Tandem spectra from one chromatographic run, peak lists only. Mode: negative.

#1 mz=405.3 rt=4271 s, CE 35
strong (>30%): 311.1 343.4 361.2 389.5
medium (5-30%): 293.0 329.2
weak (<5%): 360.4 388.8

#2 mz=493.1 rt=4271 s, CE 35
strong (>30%): 454.2 456.3
medium (5-30%): 455.3 457.3
weak (<5%): 446.6

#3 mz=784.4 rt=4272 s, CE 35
strong (>30%): 454.3
medium (5-30%): 455.3 720.6 722.4 748.6 749.7 776.3
weak (<5%): 689.6 701.0 708.1

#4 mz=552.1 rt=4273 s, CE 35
strong (>30%): 221.8 455.8 456.4
medium (5-30%): 203.3 204.0 219.8 318.3 454.3 506.2 507.5 513.8 514.6 516.2
weak (<5%): 220.9 489.4 516.9 529.0 543.4

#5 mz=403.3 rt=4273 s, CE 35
strong (>30%): 339.4 357.2
medium (5-30%): 311.0 355.3 358.9 367.3 385.2 386.2 395.1
weak (<5%): 243.8 335.3 365.2 375.0 387.2

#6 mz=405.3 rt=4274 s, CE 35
strong (>30%): 311.1 343.3 361.2 389.4
medium (5-30%): 293.0 371.2
weak (<5%): 362.0 363.3

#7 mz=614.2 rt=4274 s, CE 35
strong (>30%): 314.0 416.0 515.2 546.1 549.0 555.5 570.8 578.3 595.6 596.4 597.3 613.9
medium (5-30%): 457.4 483.4 531.1 548.0 556.5 568.3

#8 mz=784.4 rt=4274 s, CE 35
strong (>30%): 454.2 455.3
medium (5-30%): 739.2 749.1 749.9 767.2 768.3
weak (<5%): 438.9 440.3 633.1 753.3

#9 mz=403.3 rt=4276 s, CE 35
strong (>30%): 339.4 357.3 385.3
medium (5-30%): 307.0 359.4 367.3 387.4 397.0
weak (<5%): 187.2 266.0 305.3 312.9

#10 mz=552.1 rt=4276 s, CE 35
strong (>30%): 222.0 456.3 516.2
medium (5-30%): 203.8 219.8 454.3 455.7 478.0 506.1 533.7
weak (<5%): 460.3 507.0 508.5 534.8

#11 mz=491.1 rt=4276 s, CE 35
strong (>30%): 454.2 455.2
medium (5-30%): 445.1

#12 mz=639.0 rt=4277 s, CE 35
strong (>30%): 531.1
medium (5-30%): 331.1 592.5 621.1
weak (<5%): 380.9 570.0 575.4 593.1

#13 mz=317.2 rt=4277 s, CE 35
strong (>30%): 299.3
medium (5-30%): 301.3

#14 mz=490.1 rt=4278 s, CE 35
strong (>30%): 454.3

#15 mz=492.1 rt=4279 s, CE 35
strong (>30%): 454.2 455.2 456.2
medium (5-30%): 445.3 446.5

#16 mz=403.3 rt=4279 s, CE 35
strong (>30%): 339.4 357.2
medium (5-30%): 317.3 359.3 367.2 384.7 385.5 387.6
weak (<5%): 219.0 231.2 241.1 313.2 330.9 338.8

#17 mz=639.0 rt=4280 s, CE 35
strong (>30%): 531.1
medium (5-30%): 331.0 593.1
weak (<5%): 381.2 570.5 574.1 575.9 603.5

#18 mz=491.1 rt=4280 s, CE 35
strong (>30%): 454.3
medium (5-30%): 445.5 455.4

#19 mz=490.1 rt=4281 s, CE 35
strong (>30%): 454.3

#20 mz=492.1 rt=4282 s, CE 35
strong (>30%): 454.3 455.3 456.3
medium (5-30%): 445.3

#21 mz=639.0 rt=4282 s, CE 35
strong (>30%): 531.1
medium (5-30%): 381.1
weak (<5%): 281.1 592.4

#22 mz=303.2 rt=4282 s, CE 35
strong (>30%): 285.2
weak (<5%): 287.3

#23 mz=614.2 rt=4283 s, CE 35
strong (>30%): 469.3 516.9 552.0 567.9 568.6 578.3 582.7 594.1 596.3
medium (5-30%): 247.3 310.9 530.1 551.0 569.3 573.1 584.8 587.1 595.6

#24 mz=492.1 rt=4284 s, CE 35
strong (>30%): 454.2 455.3 456.3
medium (5-30%): 445.4

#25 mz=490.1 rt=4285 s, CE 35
strong (>30%): 454.3
weak (<5%): 452.3

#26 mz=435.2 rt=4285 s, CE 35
strong (>30%): 241.4 290.0 329.3 335.4 339.6 349.2 350.3 353.2 371.5 389.0 399.2 400.2 416.8 417.9
medium (5-30%): 157.1 321.1 397.2 407.5

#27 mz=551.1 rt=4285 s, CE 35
strong (>30%): 219.7 455.2
medium (5-30%): 167.0 193.3 201.9 220.9 454.3 479.0 487.4 489.8 515.3 531.2 533.2 534.1
weak (<5%): 231.0 269.4 445.6 541.9

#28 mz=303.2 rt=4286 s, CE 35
strong (>30%): 285.2

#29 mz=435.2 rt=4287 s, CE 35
strong (>30%): 335.4 353.2 388.4 389.3 399.4
medium (5-30%): 219.2 317.2 321.3 339.1 343.6 367.1 370.7 375.6 377.1 400.3 415.8 417.0 417.7

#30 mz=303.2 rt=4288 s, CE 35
strong (>30%): 285.2

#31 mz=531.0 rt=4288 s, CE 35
strong (>30%): 330.9 434.4 435.1 437.8 457.0 462.9 493.3 494.2 495.3 513.4
medium (5-30%): 281.1 297.1 325.2 381.2 382.3 398.2 416.9 496.5

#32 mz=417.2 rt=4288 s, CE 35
strong (>30%): 353.2 371.1 399.4
medium (5-30%): 243.2 331.5 343.5 373.5 381.5 401.5 402.4
weak (<5%): 203.2 285.6 287.0 295.3 303.1 320.6 337.6 348.9

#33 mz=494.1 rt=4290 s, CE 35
strong (>30%): 456.4 457.3 458.3
medium (5-30%): 448.2 455.4

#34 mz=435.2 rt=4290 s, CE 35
strong (>30%): 353.2 371.3 389.3 399.1 417.1
medium (5-30%): 251.3 277.5 321.1 335.3 336.5 355.0 360.8 373.6 391.0 397.9 400.4 407.4 417.9

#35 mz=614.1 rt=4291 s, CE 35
strong (>30%): 568.2 595.4
medium (5-30%): 334.1 354.4 418.1 437.0 457.5 517.5 524.1 549.1 557.5 567.4 569.2 570.2 578.2 591.2 597.2 610.3

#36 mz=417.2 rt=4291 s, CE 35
strong (>30%): 353.4 371.2 399.1
medium (5-30%): 197.1 240.9 277.5 305.1 335.2 348.9 352.2 355.3 370.5 373.4 374.1 375.6 381.2 397.4 411.3

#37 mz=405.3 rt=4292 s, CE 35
strong (>30%): 341.3 359.3
medium (5-30%): 387.3

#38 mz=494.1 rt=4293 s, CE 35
strong (>30%): 456.2 457.3 458.4
medium (5-30%): 455.3 475.9 479.2
weak (<5%): 447.3 450.0

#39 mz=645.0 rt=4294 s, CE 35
strong (>30%): 581.1
medium (5-30%): 598.4 608.5 609.3 626.8

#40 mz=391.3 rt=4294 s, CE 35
strong (>30%): 345.2
medium (5-30%): 327.4 329.3 337.1 355.4 373.2
weak (<5%): 241.7 347.1 348.1

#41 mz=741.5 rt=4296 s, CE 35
strong (>30%): 505.5
medium (5-30%): 277.2
weak (<5%): 722.9

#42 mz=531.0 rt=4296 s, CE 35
strong (>30%): 169.0 331.2 381.1 435.4 468.2 494.0
medium (5-30%): 218.9 417.3 434.4 454.2 469.5 484.2 487.4 495.3 496.5 502.1 512.3 513.2

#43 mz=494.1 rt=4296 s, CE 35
strong (>30%): 455.3 456.3 457.4 458.3
medium (5-30%): 447.5
weak (<5%): 450.1 476.1 479.2

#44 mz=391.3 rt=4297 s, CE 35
strong (>30%): 345.2
medium (5-30%): 327.5 355.4 373.4
weak (<5%): 315.3 363.3

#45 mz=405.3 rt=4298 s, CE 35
strong (>30%): 359.3
medium (5-30%): 341.4 387.3
weak (<5%): 385.2

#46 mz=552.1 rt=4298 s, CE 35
strong (>30%): 221.9 456.2 516.2
medium (5-30%): 203.9 219.8 220.7 454.3 506.2 507.1 514.2
weak (<5%): 251.1 311.4 472.4 490.3 534.0

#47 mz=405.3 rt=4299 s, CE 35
strong (>30%): 311.0 343.3 361.3 389.3
medium (5-30%): 293.0 312.0 329.3
weak (<5%): 325.3 370.9 390.1

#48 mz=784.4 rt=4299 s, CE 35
strong (>30%): 454.2 455.2 749.7
medium (5-30%): 458.9 482.8 622.4 667.1 741.3 748.5 766.9 776.1
weak (<5%): 439.4 457.1 698.1 767.7

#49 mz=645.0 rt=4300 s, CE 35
strong (>30%): 581.2
medium (5-30%): 626.7
weak (<5%): 625.4

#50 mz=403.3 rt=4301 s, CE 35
strong (>30%): 339.4 357.3
medium (5-30%): 334.9 359.3 367.1 384.4 385.4 397.2
weak (<5%): 303.2 321.2 325.6 387.5 398.3

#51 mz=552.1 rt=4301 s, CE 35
strong (>30%): 221.8 456.3
medium (5-30%): 204.0 219.8 507.4 514.3 516.2 534.2
weak (<5%): 454.6 494.2 508.4

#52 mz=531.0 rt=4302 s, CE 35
strong (>30%): 331.0 381.1 434.1
medium (5-30%): 168.9 228.1 281.2 340.9 461.7 471.7 479.4 485.5 494.4 508.6 511.1 512.4 514.1 521.5 524.0

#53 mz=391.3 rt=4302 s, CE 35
strong (>30%): 345.3
medium (5-30%): 305.2 323.0 327.2 337.2 347.3 355.5 373.0 373.7
weak (<5%): 249.2 319.3 348.2

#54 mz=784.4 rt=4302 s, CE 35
strong (>30%): 454.2 455.2
medium (5-30%): 675.1 722.3 739.2 742.4 748.7 749.7
weak (<5%): 767.1 777.1

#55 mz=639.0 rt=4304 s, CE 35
strong (>30%): 531.2
weak (<5%): 331.2 381.0

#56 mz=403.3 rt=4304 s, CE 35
strong (>30%): 339.4 357.2
medium (5-30%): 233.1 257.0 310.9 359.1 384.7 385.5 387.4 397.9
weak (<5%): 204.6 303.3 323.3 335.1 345.4 366.4 367.3 394.4

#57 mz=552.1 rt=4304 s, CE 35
strong (>30%): 221.8 456.3
medium (5-30%): 203.9 219.9 220.8 424.5 505.9 514.3 516.3 533.6
weak (<5%): 454.1 497.7 523.8 534.3 542.8 543.9

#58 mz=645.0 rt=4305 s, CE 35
strong (>30%): 581.1
weak (<5%): 608.9

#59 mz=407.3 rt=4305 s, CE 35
strong (>30%): 311.0 343.4 361.3 389.3
medium (5-30%): 292.9 329.4
weak (<5%): 274.9 312.0 345.4 355.4

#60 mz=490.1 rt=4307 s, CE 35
strong (>30%): 454.2
weak (<5%): 452.2

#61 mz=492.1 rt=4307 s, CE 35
strong (>30%): 454.2 455.2 456.3
medium (5-30%): 445.3
weak (<5%): 446.4

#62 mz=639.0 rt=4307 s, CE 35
strong (>30%): 531.2
weak (<5%): 331.1 381.1

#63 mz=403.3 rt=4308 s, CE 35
strong (>30%): 339.4 357.2
medium (5-30%): 289.3 329.4 341.4 359.1 385.2 387.4
weak (<5%): 261.4 303.2 360.0 368.3 386.1 388.6

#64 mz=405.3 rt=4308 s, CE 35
strong (>30%): 311.1 343.4 361.2 389.2
medium (5-30%): 293.0 312.0 329.2
weak (<5%): 363.0 364.0 371.0

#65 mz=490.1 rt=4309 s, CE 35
strong (>30%): 454.2

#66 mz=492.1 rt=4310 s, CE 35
strong (>30%): 454.2 455.3 456.3
medium (5-30%): 445.3
weak (<5%): 446.4

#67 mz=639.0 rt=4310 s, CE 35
strong (>30%): 531.1
weak (<5%): 331.2 381.0 512.2

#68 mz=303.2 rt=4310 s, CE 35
strong (>30%): 285.3
weak (<5%): 287.2

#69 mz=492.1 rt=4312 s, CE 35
strong (>30%): 454.2 455.2 456.3
medium (5-30%): 445.4 446.4

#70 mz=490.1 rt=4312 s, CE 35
strong (>30%): 454.2

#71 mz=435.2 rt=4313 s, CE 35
strong (>30%): 244.1 335.4 337.5 353.3 366.7 371.3 389.1 391.1 417.2 419.1
medium (5-30%): 251.2 287.0 294.3 307.3 321.2 339.6 360.8 405.1

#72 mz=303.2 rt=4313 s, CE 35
strong (>30%): 285.2

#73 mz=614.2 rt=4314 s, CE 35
strong (>30%): 509.2 517.4 568.0 571.3 594.8 596.2
medium (5-30%): 376.5 467.6 516.0 528.0 533.8 570.7 577.3 578.3 582.8 583.5 597.6 604.7

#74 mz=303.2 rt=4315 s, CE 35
strong (>30%): 285.3

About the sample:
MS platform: LTQ-FT (Thermo Fisher Scientific)
Run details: blank injection
Study: LC-MS analysis of parsley
Repository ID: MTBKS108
